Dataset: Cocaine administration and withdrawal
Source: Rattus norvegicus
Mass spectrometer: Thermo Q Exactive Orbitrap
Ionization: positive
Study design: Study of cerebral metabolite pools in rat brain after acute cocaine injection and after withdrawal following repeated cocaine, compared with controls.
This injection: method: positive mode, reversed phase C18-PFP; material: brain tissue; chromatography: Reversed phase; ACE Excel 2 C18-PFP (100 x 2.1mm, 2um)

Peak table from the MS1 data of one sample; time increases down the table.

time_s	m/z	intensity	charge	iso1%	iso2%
278	540.1	5.3e4	-	-	-
278	674.6	5.0e4	-	-	-
278	176.1	3.5e4	-	-	-
278	531.0	3.2e4	-	-	-
278	659.2	3.1e4	-	-	-
278	527.5	3.0e4	-	-	-
279	683.1	9.9e4	-	-	-
279	538.0	4.1e4	-	-	-
279	536.3	4.1e4	-	-	-
279	538.9	3.5e4	-	-	-
279	670.1	3.4e4	-	-	-
279	667.9	3.3e4	1	53	-
279	555.7	5.6e4	1	45	-
279	545.2	4.5e4	-	-	-
279	546.6	3.2e4	-	-	-
279	705.2	1.1e5	1	16	-
279	560.0	1.0e5	-	-	-
279	694.2	8.4e4	1	44	-
279	561.1	7.8e4	-	-	-
279	548.6	5.6e4	-	-	-
279	564.3	5.5e4	1	59	-
279	555.4	5.3e4	1	47	-
279	696.6	4.9e4	-	-	-
279	89.3	3.9e4	-	-	-
279	919.5	3.1e4	-	-	-
280	554.2	3.5e4	-	-	-
280	568.9	1.2e5	1	55	-
280	573.2	9.8e4	1	32	-
280	716.2	8.7e4	-	-	-
280	566.4	5.8e4	-	-	-
280	562.8	5.6e4	1	54	-
280	564.7	5.6e4	-	-	-
280	155.1	5.1e4	-	-	-
280	711.9	4.2e4	-	-	-
280	328.4	3.5e4	-	-	-
280	557.7	3.3e4	-	-	-
280	703.3	3.2e4	-	-	-
281	582.0	8.0e4	-	-	-
281	578.6	7.2e4	-	-	-
281	575.2	6.9e4	-	-	-
281	571.7	4.7e4	-	-	-
281	491.9	4.2e4	-	-	-
281	728.3	4.2e4	-	-	-
281	307.1	3.9e4	-	-	-
281	268.5	3.2e4	-	-	-
281	490.6	3.1e4	-	-	-
281	590.8	1.2e5	1	25	-
281	587.3	8.4e4	1	29	-
281	498.2	6.0e4	-	-	-
281	738.2	6.0e4	-	-	-
281	583.9	5.0e4	-	-	-
281	596.3	1.1e5	1	30	-
281	589.4	8.5e4	-	-	-
281	599.6	7.3e4	-	-	-
281	749.2	7.2e4	-	-	-
281	580.4	5.9e4	-	-	-
281	592.6	4.4e4	-	-	-
281	495.4	3.2e4	-	-	-
282	513.0	1.1e5	-	-	-
282	513.8	7.7e4	-	-	-
282	608.3	7.0e4	1	60	-
282	499.0	6.9e4	1	42	-
282	514.6	5.7e4	-	-	-
282	598.2	4.8e4	-	-	-
282	493.3	4.8e4	-	-	-
282	506.6	4.3e4	-	-	-
282	270.1	4.1e4	-	-	-
282	504.4	3.4e4	-	-	-
282	511.9	3.1e4	-	-	-
282	617.1	1.3e5	1	29	-
282	604.9	1.1e5	1	32	-
282	610.3	6.7e4	-	-	-
282	261.2	6.3e4	-	-	-
282	408.3	5.8e4	-	-	-
282	601.7	5.4e4	-	-	-
282	506.0	4.4e4	-	-	-
282	615.2	4.2e4	-	-	-
282	316.2	4.0e4	-	-	-
282	510.7	3.8e4	-	-	-
282	298.0	3.8e4	-	-	-
282	510.0	3.4e4	-	-	-
282	606.3	3.2e4	-	-	-
283	520.3	9.9e4	-	-	-
283	242.3	7.8e4	-	-	-
283	188.1	5.9e4	-	-	-
283	503.0	5.2e4	-	-	-
283	607.1	5.2e4	-	-	-
283	517.7	5.0e4	-	-	-
283	144.3	3.0e4	-	-	-
283	527.6	1.2e5	-	-	-
283	619.1	8.9e4	-	-	-
283	528.5	8.7e4	1	35	-
283	622.6	8.7e4	-	-	-
283	628.0	7.8e4	-	-	-
283	626.1	7.1e4	1	36	-
283	260.1	6.7e4	-	-	-
283	634.8	6.1e4	-	-	-
283	624.5	5.9e4	-	-	-
283	782.2	5.7e4	-	-	-
283	615.9	5.6e4	-	-	-
283	526.2	5.2e4	-	-	-
283	518.9	5.2e4	1	42	-
283	531.9	4.4e4	-	-	-
283	522.4	4.3e4	-	-	-
283	96.1	1.4e5	-	-	-
283	534.8	1.1e5	-	-	-
283	535.8	9.8e4	1	45	-
283	631.4	9.7e4	-	-	-
283	244.2	9.2e4	-	-	-
283	640.2	5.5e4	-	-	-
283	635.7	5.3e4	-	-	-
283	640.8	5.1e4	-	-	-
283	643.6	3.8e4	-	-	-
283	523.1	3.3e4	-	-	-
283	259.1	3.2e4	-	-	-
283	633.4	3.1e4	-	-	-
284	647.1	1.4e5	-	-	-
284	542.2	1.2e5	-	-	-
284	543.0	1.2e5	1	56	-
284	550.5	1.1e5	1	52	12
284	540.3	7.1e4	1	48	-
284	643.3	6.4e4	1	53	-
284	645.5	6.1e4	-	-	-
284	539.3	5.4e4	-	-	-
284	636.8	4.6e4	-	-	-
284	641.8	4.3e4	-	-	-
284	804.2	4.0e4	-	-	-
284	537.1	3.8e4	-	-	-
284	530.8	3.8e4	-	-	-
284	815.2	3.2e4	-	-	-
284	550.3	1.0e5	1	55	29
284	395.4	1.0e5	-	-	-
284	549.6	9.9e4	-	-	-
284	655.7	8.8e4	1	53	-
284	558.6	6.4e4	-	-	-
284	272.1	6.0e4	-	-	-
284	652.3	5.7e4	-	-	-
284	654.2	5.6e4	-	-	-
284	553.9	5.2e4	-	-	-
284	548.6	5.2e4	-	-	-
284	561.5	4.9e4	-	-	-
284	545.7	4.5e4	-	-	-
284	642.2	4.3e4	-	-	-
284	555.1	4.1e4	-	-	-
284	538.2	3.5e4	-	-	-
284	651.2	3.4e4	-	-	-
285	557.0	1.3e5	1	58	-
285	379.2	6.9e4	1	33	-
285	546.7	5.4e4	-	-	-
285	675.5	5.3e4	-	-	-
285	657.9	5.1e4	1	68	-
285	401.4	4.8e4	-	-	-
285	665.8	3.9e4	-	-	-
285	547.7	3.7e4	-	-	-
285	564.2	1.3e5	-	-	-
285	565.0	9.1e4	-	-	-
285	566.0	8.3e4	1	43	-
285	673.6	7.0e4	-	-	-
285	666.5	6.4e4	-	-	-
285	573.2	6.3e4	1	47	-
285	426.0	5.4e4	1	30	-
285	837.3	3.8e4	-	-	-
285	668.5	3.1e4	-	-	-
286	578.9	9.6e4	-	-	-
286	571.6	9.4e4	-	-	-
286	579.8	9.2e4	-	-	-
286	691.1	5.5e4	-	-	-
286	684.1	4.3e4	-	-	-
286	282.3	4.1e4	-	-	-
286	86.5	4.1e4	-	-	-
286	563.0	3.9e4	-	-	-
286	559.9	3.3e4	-	-	-
286	577.3	3.1e4	-	-	-
286	228.2	1.3e5	-	-	-
286	570.2	3.6e4	-	-	-
286	586.3	7.4e4	1	54	-
286	594.5	5.5e4	-	-	-
286	593.6	4.5e4	-	-	-
287	338.0	5.2e4	-	-	-
288	244.2	1.4e5	1	26	-
288	204.9	1.2e5	-	-	-
288	409.1	7.4e4	1	34	-
288	422.4	3.5e4	-	-	-
289	207.0	9.3e4	-	-	-
289	303.3	3.9e4	-	-	-
289	336.2	4.1e4	-	-	-
290	242.1	4.6e4	-	-	-
291	404.0	3.2e4	-	-	-
291	284.1	5.2e4	-	-	-
291	214.3	4.3e4	-	-	-
291	348.1	4.1e4	-	-	-
292	206.1	6.5e4	-	-	-
292	935.0	4.6e4	-	-	-
292	449.2	3.1e4	-	-	-
292	218.1	7.3e4	-	-	-
292	172.4	6.4e4	-	-	-
294	329.0	6.2e4	-	-	-
294	230.1	4.7e4	-	-	-
294	595.3	3.2e4	-	-	-
294	344.0	7.5e4	-	-	-
294	345.9	7.0e4	-	-	-
294	327.1	5.1e4	-	-	-
295	263.0	7.8e4	-	-	-
295	405.5	5.1e4	-	-	-
295	374.3	4.8e4	-	-	-
295	292.3	4.8e4	-	-	-
295	310.3	4.2e4	-	-	-
295	349.2	3.1e4	-	-	-
295	414.2	3.0e4	-	-	-
295	253.1	1.0e5	-	-	-
295	271.0	6.6e4	-	-	-
295	293.1	4.4e4	-	-	-
295	275.1	4.1e4	-	-	-
295	291.3	3.4e4	-	-	-
295	407.3	3.2e4	-	-	-
295	270.1	1.1e5	-	-	-
295	506.2	4.3e4	1	49	-
295	95.2	3.4e4	-	-	-
295	416.4	3.3e4	-	-	-
296	244.1	7.7e4	-	-	-
296	415.3	4.4e4	-	-	-
296	613.9	3.3e4	1	51	-
296	505.7	6.0e4	1	45	-
296	489.3	4.7e4	1	37	-
296	511.3	3.0e4	-	-	-
297	268.1	6.4e4	-	-	-
298	294.0	7.4e4	-	-	-
298	500.1	4.1e4	-	-	-
298	201.0	9.9e4	-	-	-
298	505.3	3.9e4	-	-	-
298	467.4	1.0e5	-	-	-
298	451.2	8.3e4	1	40	-
299	498.1	1.1e5	1	40	26
299	248.1	9.1e4	-	-	-
299	231.1	7.9e4	-	-	-
299	338.2	7.2e4	-	-	-
299	343.2	6.2e4	-	-	-
299	473.5	5.5e4	1	42	-
299	350.2	4.6e4	-	-	-
299	466.2	4.1e4	-	-	-
299	86.5	3.2e4	-	-	-
299	250.1	5.3e4	-	-	-
299	238.1	3.8e4	-	-	-
300	96.0	1.3e5	-	-	-
300	196.8	1.3e5	-	-	-
300	282.4	5.4e4	-	-	-
300	269.1	6.0e4	-	-	-
300	304.1	4.3e4	-	-	-
301	232.1	1.3e5	-	-	-
301	263.9	1.2e5	-	-	-
301	215.2	8.8e4	-	-	-
301	303.2	3.8e4	-	-	-
301	326.5	1.2e5	-	-	-
301	221.2	5.0e4	-	-	-
301	300.2	1.3e5	-	-	-
301	254.1	8.1e4	-	-	-
301	237.2	4.3e4	-	-	-
302	294.1	8.7e4	-	-	-
302	299.3	8.3e4	-	-	-
302	332.1	7.7e4	-	-	-
302	286.2	5.3e4	-	-	-
302	258.1	4.9e4	-	-	-
302	337.2	4.1e4	-	-	-
302	287.2	3.5e4	-	-	-
302	305.3	4.9e4	-	-	-
303	447.0	6.5e4	1	45	-
303	248.1	6.2e4	-	-	-
303	598.4	3.6e4	-	-	-
303	239.2	1.3e5	-	-	-
303	335.2	1.1e5	-	-	-
303	233.2	6.4e4	-	-	-
303	302.1	5.1e4	-	-	-
303	526.1	4.0e4	-	-	-
304	216.4	1.1e5	-	-	-
304	389.2	7.8e4	-	-	-
304	391.2	5.1e4	-	-	-
304	558.3	4.1e4	-	-	-
304	393.2	4.1e4	-	-	-
304	390.3	3.9e4	-	-	-
304	563.5	3.3e4	-	-	-
304	397.2	3.2e4	-	-	-
304	399.2	3.1e4	-	-	-
304	339.3	7.9e4	-	-	-
304	406.0	3.6e4	-	-	-
304	373.2	3.6e4	-	-	-
304	284.1	1.0e5	-	-	-
305	519.9	7.7e4	1	55	-
305	525.4	4.4e4	-	-	-
305	368.3	3.5e4	-	-	-
305	267.2	1.4e5	-	-	-
305	261.3	1.1e5	-	-	-
305	400.3	9.1e4	1	30	-
305	454.2	7.9e4	1	42	-
305	459.3	3.5e4	-	-	-
305	502.5	3.1e4	-	-	-
306	570.1	1.4e5	1	31	-
306	325.1	1.3e5	-	-	-
306	539.4	6.0e4	-	-	-
306	523.3	4.6e4	-	-	-
306	313.2	4.2e4	-	-	-
306	520.7	3.5e4	-	-	-
306	503.2	3.3e4	-	-	-
306	321.1	3.3e4	-	-	-
306	426.4	8.7e4	-	-	-
306	545.6	3.6e4	-	-	-
306	259.2	3.5e4	-	-	-
306	538.2	3.4e4	-	-	-
307	279.0	7.7e4	-	-	-
307	417.3	3.4e4	-	-	-
307	251.2	9.1e4	-	-	-
307	277.2	7.3e4	-	-	-
307	388.5	3.6e4	-	-	-
308	244.1	1.2e5	-	-	-
308	621.4	4.0e4	-	-	-
308	351.2	3.4e4	-	-	-
308	317.2	3.1e4	-	-	-
308	225.1	6.9e4	-	-	-
308	243.1	5.9e4	-	-	-
308	236.2	8.0e4	-	-	-
308	647.0	7.7e4	-	-	-
308	343.9	6.5e4	-	-	-
308	265.2	6.1e4	-	-	-
308	327.3	4.5e4	-	-	-
309	167.1	1.3e5	-	-	-
309	647.2	1.3e5	1	64	-
309	96.0	9.9e4	-	-	-
309	428.4	5.8e4	1	39	-
309	345.2	5.4e4	-	-	-
309	384.1	4.9e4	-	-	-
309	322.3	4.8e4	-	-	-
309	598.2	4.5e4	-	-	-
309	376.2	3.8e4	-	-	-
309	413.1	3.4e4	-	-	-
309	441.1	3.3e4	-	-	-
309	383.2	6.4e4	-	-	-
309	575.3	3.7e4	-	-	-
309	382.3	3.6e4	-	-	-
309	377.1	3.5e4	-	-	-
310	466.2	6.8e4	1	50	-
310	574.3	5.6e4	-	-	-
310	320.1	5.5e4	-	-	-
310	468.5	4.1e4	-	-	-
310	331.4	1.0e5	-	-	-
310	294.0	9.0e4	-	-	-
310	296.2	7.6e4	-	-	-
310	297.2	6.3e4	-	-	-
310	626.3	3.0e4	-	-	-
310	611.6	4.6e4	-	-	-
310	641.5	3.3e4	-	-	-
311	642.2	1.4e5	-	-	-
311	164.3	6.1e4	-	-	-
311	440.4	4.0e4	-	-	-
311	637.7	3.7e4	-	-	-
311	679.5	3.5e4	-	-	-
311	595.3	3.2e4	-	-	-
311	648.5	3.2e4	-	-	-
311	249.2	6.0e4	-	-	-
311	341.2	5.4e4	-	-	-
311	534.2	5.4e4	-	-	-
311	642.4	5.3e4	-	-	-
311	564.4	3.5e4	-	-	-
311	373.1	3.4e4	-	-	-
311	452.2	3.4e4	-	-	-
311	674.3	3.2e4	-	-	-
312	105.1	6.2e4	-	-	-
312	456.5	3.5e4	-	-	-
312	360.1	9.4e4	-	-	-
312	365.3	4.4e4	-	-	-
313	319.3	5.7e4	-	-	-
313	257.0	5.2e4	-	-	-
313	881.5	3.3e4	-	-	-
313	314.2	1.0e5	-	-	-
313	276.1	6.1e4	-	-	-
313	255.2	5.7e4	-	-	-
313	328.1	4.1e4	-	-	-
313	605.4	3.1e4	-	-	-
314	268.2	6.1e4	-	-	-
314	463.3	6.2e4	-	-	-
314	149.1	5.8e4	-	-	-
314	425.2	5.4e4	-	-	-
314	429.4	4.6e4	-	-	-
314	462.2	4.5e4	-	-	-
314	389.2	3.7e4	-	-	-
314	423.2	3.2e4	-	-	-
314	658.6	3.2e4	-	-	-
314	329.2	1.1e5	-	-	-
314	461.3	8.5e4	-	-	-
314	445.4	4.8e4	1	47	-
314	422.2	4.7e4	-	-	-
314	392.2	4.4e4	-	-	-
314	420.2	3.6e4	-	-	-
314	451.3	3.6e4	-	-	-
315	612.7	3.3e4	-	-	-
315	301.2	1.2e5	-	-	-
315	219.2	5.1e4	-	-	-
315	646.2	4.7e4	-	-	-
315	191.2	4.6e4	-	-	-
315	271.2	4.5e4	-	-	-
315	714.3	4.3e4	-	-	-
316	205.1	8.9e4	-	-	-
